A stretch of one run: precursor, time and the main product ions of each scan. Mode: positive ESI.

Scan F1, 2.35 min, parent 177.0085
strong (>30%): 95.0095 104.0138
medium (5-30%): 86.0029 86.9936 96.0033 97.0037 105.0134 116.0065 117.0042 125.0117

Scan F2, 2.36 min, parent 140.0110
strong (>30%): 97.0073 99.0037
medium (5-30%): 78.9504 78.9947 80.9920 99.9945 117.0188 124.9654 125.0024 125.9578

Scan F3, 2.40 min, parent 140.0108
strong (>30%): 78.9941 80.9891 97.0052 99.0042
medium (5-30%): 94.9775 109.9797 111.0258 125.0019 125.9735 126.9814

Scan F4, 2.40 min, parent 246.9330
strong (>30%): 143.0126 153.8942 159.0075 171.9061 186.9281 187.0021
medium (5-30%): 125.0014 143.9842 168.9192 168.9928

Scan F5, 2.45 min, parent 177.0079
strong (>30%): 95.0093 96.0042 104.0149
medium (5-30%): 86.0033 86.9983 97.0037 105.0136 116.0067 117.0031 118.0010

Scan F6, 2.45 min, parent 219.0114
strong (>30%): 159.0086
medium (5-30%): 99.0033 134.9588 140.9985 143.9319 143.9835 144.9744 158.9572 161.9953 219.0148

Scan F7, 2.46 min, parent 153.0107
strong (>30%): 78.9957 97.0069 140.9811
medium (5-30%): 88.9917 104.9948 108.9880 110.0178 118.0186 141.0176 141.9866

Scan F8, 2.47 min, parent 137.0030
strong (>30%): 86.9922 95.0095 95.9989 104.0136
medium (5-30%): 76.9967 86.0023 97.0048 102.9515 116.0052
weak (<5%): 125.0079

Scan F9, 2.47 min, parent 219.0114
strong (>30%): 143.9842 159.0085
medium (5-30%): 140.9947 145.9751 158.9526 219.0125
weak (<5%): 99.0143 108.0356 125.9707 181.9739

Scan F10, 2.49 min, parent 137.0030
strong (>30%): 77.9877 86.9927 95.0087 95.9990 104.0147
medium (5-30%): 76.9973 86.0046 97.0050 108.0036 125.0127

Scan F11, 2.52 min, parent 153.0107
strong (>30%): 78.9958 97.0070
medium (5-30%): 90.9808 104.9943 118.0148 122.9711 123.0075 132.0159 140.9798 141.0176

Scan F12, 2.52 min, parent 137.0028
strong (>30%): 86.9927 95.0094 95.9992 104.0152
medium (5-30%): 77.9854 86.0022 97.0002 116.0071 116.9948 125.0125

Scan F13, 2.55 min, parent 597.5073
strong (>30%): 528.4933
medium (5-30%): 95.0088 137.0584 154.9861 321.9413 498.4934 507.4954 519.4915 529.4975 537.5064

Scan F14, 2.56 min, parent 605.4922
strong (>30%): 170.9595 545.4891
medium (5-30%): 150.9529 152.9463 155.9366 188.9695 454.9298 536.4822 545.9908 565.9634

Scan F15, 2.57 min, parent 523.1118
strong (>30%): 346.0317 361.0556
medium (5-30%): 244.0405 285.0123 328.0231 329.0262 331.0046 347.0358 362.0579
weak (<5%): 79.0196

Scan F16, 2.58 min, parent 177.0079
strong (>30%): 86.0030 95.0092 96.0065 104.0145
medium (5-30%): 86.9971 105.0127 116.0067 117.0025 117.9999 126.0093

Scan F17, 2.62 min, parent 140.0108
strong (>30%): 78.9971 80.9929 97.0084 99.0022 124.9655
medium (5-30%): 98.0060 111.9618 122.9817 125.0031 125.9762

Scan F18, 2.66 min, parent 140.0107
strong (>30%): 97.0077 99.0025 117.0136 124.9666
medium (5-30%): 78.9958 80.9920 119.0111 124.9891 125.9565 125.9724

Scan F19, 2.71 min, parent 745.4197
strong (>30%): 79.0203
medium (5-30%): 80.0225 81.0165 187.1486 201.1646 422.3146 467.3173 468.3186 469.3288 486.3318

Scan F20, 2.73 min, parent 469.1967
strong (>30%): 98.9756 176.9901 195.0007 237.0106 391.1786
medium (5-30%): 116.9853 119.0858 213.0116 391.6812 400.1855

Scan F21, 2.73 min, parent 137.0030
strong (>30%): 86.9932 95.0089 95.9990 104.0144
medium (5-30%): 77.0006 77.9866 86.0024 87.9947 105.0074 116.0064

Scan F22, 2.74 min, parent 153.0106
strong (>30%): 78.9964 97.0078 118.0138 123.0085 141.0155
medium (5-30%): 90.9473 101.0125 104.9940 128.8552 140.9777

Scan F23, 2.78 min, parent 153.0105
strong (>30%): 78.9952 97.0084 110.0210 118.0183 141.0160
medium (5-30%): 79.0222 108.9475 123.0093 140.9805 141.9907

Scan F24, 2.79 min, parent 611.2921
strong (>30%): 79.0199 117.0704 145.1034 161.1324 213.1632 323.2010 341.2144 405.3213 515.2626
medium (5-30%): 516.2722

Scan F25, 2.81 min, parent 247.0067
strong (>30%): 143.0145 143.9855 159.0079 168.9166 171.9047 186.9290 187.0032
medium (5-30%): 153.8948 168.9925 189.9139

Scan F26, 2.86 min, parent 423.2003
strong (>30%): 98.9746 176.9902 195.0009 213.0125 237.0112
medium (5-30%): 107.0863 152.9906 153.0036 189.1646 205.1613

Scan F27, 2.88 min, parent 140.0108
strong (>30%): 78.9951 97.0070 99.0011 124.9676
medium (5-30%): 80.9893 81.0151 87.9934 97.9980 110.0106 110.0994

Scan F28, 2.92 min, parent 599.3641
strong (>30%): 485.3267
medium (5-30%): 119.0854 133.1024 185.1330 199.1494 203.1413 449.3055 455.3160 467.3166 486.3303

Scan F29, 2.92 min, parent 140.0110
strong (>30%): 97.0077 99.0047 124.9674
medium (5-30%): 78.9973 90.9821 96.0053 101.9967 110.0080 117.0136

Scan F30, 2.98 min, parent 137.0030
strong (>30%): 86.9924 95.0087 95.9987 104.0143
medium (5-30%): 77.9870 86.0026 87.9984 97.0032 99.0052 116.0066

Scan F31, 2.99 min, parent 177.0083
strong (>30%): 95.0093 96.0064 104.0146
medium (5-30%): 86.0024 86.9925 105.0130 116.0065 117.0047 118.0017 126.0104

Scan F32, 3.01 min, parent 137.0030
strong (>30%): 86.9918 95.0096 95.9987 104.0151
medium (5-30%): 77.9882 86.0019 97.0057 116.0062
weak (<5%): 87.9973 102.9510

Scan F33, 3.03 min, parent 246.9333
strong (>30%): 143.0134 143.9827 159.0075 171.9045 186.9293 187.0028
medium (5-30%): 90.9030 153.8956 168.9173 168.9920

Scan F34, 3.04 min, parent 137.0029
strong (>30%): 77.9863 86.9921 95.0097 95.9986 104.0142
medium (5-30%): 86.0028 97.0027 108.0071 116.0080 120.9642

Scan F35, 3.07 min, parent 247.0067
strong (>30%): 143.0122 143.9830 159.0086 168.9920 171.9052 186.9295 187.0022 217.0118
medium (5-30%): 153.8934 168.9196

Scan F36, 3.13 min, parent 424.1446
strong (>30%): 116.9865 134.9807 152.9908 171.0018 195.0007 203.0240 213.0041 263.0175 323.2020 355.1304

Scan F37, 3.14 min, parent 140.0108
strong (>30%): 97.0096 99.0033 124.9667
medium (5-30%): 88.9812 94.9481 96.0008 96.9709 98.9891 117.0173 125.0360

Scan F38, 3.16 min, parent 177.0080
strong (>30%): 95.0091 104.0142
medium (5-30%): 86.0020 96.0067 105.0128 116.0060 117.0032 118.0006 125.0105 126.0085

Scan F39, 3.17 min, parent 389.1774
strong (>30%): 119.0879 134.9797 152.9903 171.0017 232.1464 250.9680 256.1526 319.1669 328.1713 359.1624

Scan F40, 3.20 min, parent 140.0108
strong (>30%): 78.9967 97.0067 99.0029
medium (5-30%): 108.9914 124.9079 124.9690 125.0022 125.9735 126.9849 140.0093

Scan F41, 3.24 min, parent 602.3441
strong (>30%): 563.3357 563.8365
medium (5-30%): 119.0856 121.1021 484.3203 493.3314 543.3032 561.3107 564.3402 572.3429

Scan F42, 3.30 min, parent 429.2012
strong (>30%): 98.9738 116.9864 134.9970 153.0074 176.9913 194.9993 213.0117
medium (5-30%): 73.0274 241.1982 255.0055

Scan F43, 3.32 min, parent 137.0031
strong (>30%): 77.9871 86.9924 95.0095 95.9991 104.0148
medium (5-30%): 76.9994 86.0017 97.0041 99.0062 116.0060

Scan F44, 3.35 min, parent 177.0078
strong (>30%): 95.0096 104.0144
medium (5-30%): 86.0029 86.9932 96.0055 97.0047 105.0128 116.0072 117.0037 118.0016

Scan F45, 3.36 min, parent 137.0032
strong (>30%): 86.9925 95.0092 95.9982 104.0153
medium (5-30%): 77.9739 77.9873 86.0033 97.0055 105.0055 125.0090

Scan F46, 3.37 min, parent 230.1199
strong (>30%): 160.0733 188.0717
medium (5-30%): 74.9291 117.0590 145.0541 154.0668 162.0563 169.0918 170.9569 230.1226

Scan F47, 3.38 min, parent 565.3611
strong (>30%): 79.0203 405.3126
medium (5-30%): 173.1321 185.1310 187.1490 213.1650 407.3265 433.3106 451.3264 452.3354

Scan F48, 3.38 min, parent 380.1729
strong (>30%): 134.9777 152.9905 170.9999 341.1648 350.1690 351.1796
medium (5-30%): 105.0702 125.0101 232.1405 350.6673

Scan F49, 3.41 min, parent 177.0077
strong (>30%): 95.0096 96.0025 104.0151
medium (5-30%): 86.0038 86.9935 105.0134 116.0061 117.0049 125.0116 126.0097

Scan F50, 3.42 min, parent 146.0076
strong (>30%): 77.9876 86.0031 86.9923 90.9458 95.0090 96.0000 104.0157 134.9229
medium (5-30%): 116.0070 126.9785

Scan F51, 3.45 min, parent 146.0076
strong (>30%): 86.0015 86.9931 95.0099 95.9985 104.0139
medium (5-30%): 90.9482 94.9787 123.9930 125.9632 134.9204

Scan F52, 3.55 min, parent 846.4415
strong (>30%): 119.0859 135.0829 415.2141
medium (5-30%): 107.0852 170.9590 281.1364 359.2194 433.2640 434.2948 437.1939

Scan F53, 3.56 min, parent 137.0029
strong (>30%): 86.9922 95.0090 96.0000 104.0148
medium (5-30%): 76.9964 77.9877 86.0032 87.9275 87.9940 97.0040

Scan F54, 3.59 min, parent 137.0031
strong (>30%): 86.0026 86.9922 95.0089 95.9990 104.0143
medium (5-30%): 77.9866 87.9961 97.0003 116.0070 125.0113

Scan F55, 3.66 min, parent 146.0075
strong (>30%): 86.0028 95.0091 95.9980
medium (5-30%): 74.9745 74.9868 77.0860 77.9869 80.9305 86.9920 104.0146

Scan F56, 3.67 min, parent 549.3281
strong (>30%): 79.0200 107.0867 235.1321 489.2950
medium (5-30%): 80.0213 105.0671 119.0851 217.1236 453.3158 472.3161

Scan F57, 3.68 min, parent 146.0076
strong (>30%): 95.0098 95.9986 104.0149
medium (5-30%): 72.9373 76.9988 86.0047 86.9936 97.0051 116.0060 134.9189

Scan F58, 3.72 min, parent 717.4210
strong (>30%): 699.4108 717.4219
medium (5-30%): 639.3869 700.4095
weak (<5%): 440.3159 624.3723 640.3931 641.3920 699.3018 700.3441

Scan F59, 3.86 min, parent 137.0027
strong (>30%): 86.9920 95.0095 95.9986 104.0143
medium (5-30%): 77.9884 78.0119 86.0002 87.9974 100.0016 105.0201

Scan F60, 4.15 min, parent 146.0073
strong (>30%): 90.9491 95.0074 95.9997 104.0132 126.9658
medium (5-30%): 70.9570 79.0211 116.0024 117.9166 125.0081

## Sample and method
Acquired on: Maxis II HD Bruker q-TOF
Run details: run type: standard
Data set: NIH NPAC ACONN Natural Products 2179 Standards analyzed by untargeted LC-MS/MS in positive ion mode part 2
